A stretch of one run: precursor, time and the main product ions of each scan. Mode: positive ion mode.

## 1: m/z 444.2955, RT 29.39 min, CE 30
412.9385 667
341.8969 739
88.1120 999
59.0607 719

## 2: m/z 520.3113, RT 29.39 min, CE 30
482.0047 653
171.9010 694
165.9844 693
121.1017 999
102.1273 910
90.0499 624
88.1126 852
60.9498 683

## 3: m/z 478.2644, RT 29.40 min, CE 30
289.8546 541
99.0435 999
97.0647 470
88.1119 950

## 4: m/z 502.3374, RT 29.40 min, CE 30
395.4489 417
352.9073 398
191.1631 354
88.1121 999
66.0674 383

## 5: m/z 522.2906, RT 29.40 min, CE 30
123.0812 925
90.9451 840
88.1119 999
78.9783 810

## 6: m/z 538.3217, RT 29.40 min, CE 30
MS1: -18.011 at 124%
316.6564 860
311.6407 982
128.6412 840
99.6039 999

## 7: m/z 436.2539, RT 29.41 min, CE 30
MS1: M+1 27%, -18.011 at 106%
377.0200 866
169.0870 755
151.8065 760
97.0647 999

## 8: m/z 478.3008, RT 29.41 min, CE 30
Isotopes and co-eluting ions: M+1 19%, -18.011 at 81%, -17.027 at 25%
465.2149 542
401.0059 465
123.0814 495
99.0438 999
97.0648 601
88.1116 791
59.0603 536
54.0531 525

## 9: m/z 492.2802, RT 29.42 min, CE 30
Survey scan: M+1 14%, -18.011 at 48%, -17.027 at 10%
340.9695 621
295.7985 699
170.8450 632
105.1112 660
99.0443 701
59.0601 999

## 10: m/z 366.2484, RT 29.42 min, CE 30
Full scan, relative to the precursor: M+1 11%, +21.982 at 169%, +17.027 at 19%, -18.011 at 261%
180.4561 859
149.2668 882
119.7738 999
78.9203 896
74.8348 766
66.5674 746
65.5492 848
59.8194 819

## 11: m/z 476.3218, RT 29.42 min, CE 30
453.8594 615
452.6734 520
377.2979 641
169.0867 589
123.9460 602
123.0799 560
99.0441 622
97.0646 671
88.1120 999
74.0963 986
59.0605 810

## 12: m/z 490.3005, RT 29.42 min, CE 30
439.1888 431
321.7491 447
274.8249 399
129.9574 387
123.0809 462
115.0756 348
99.0441 468
88.1118 999
59.0329 398

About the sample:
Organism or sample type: Caenorhabditis elegans
Acquired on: Thermo Orbitrap ID-X Tribrid
Study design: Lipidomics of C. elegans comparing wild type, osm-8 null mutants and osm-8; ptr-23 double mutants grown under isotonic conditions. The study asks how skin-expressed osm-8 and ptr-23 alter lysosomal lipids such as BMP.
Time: day 1 adult
Medium: NGM plates with OP50, 51 mM NaCl
Genotype: osm-8(dr170) mutant
Material: whole worms (day 1 adults)
Method: positive mode lipidomics, C18
Title: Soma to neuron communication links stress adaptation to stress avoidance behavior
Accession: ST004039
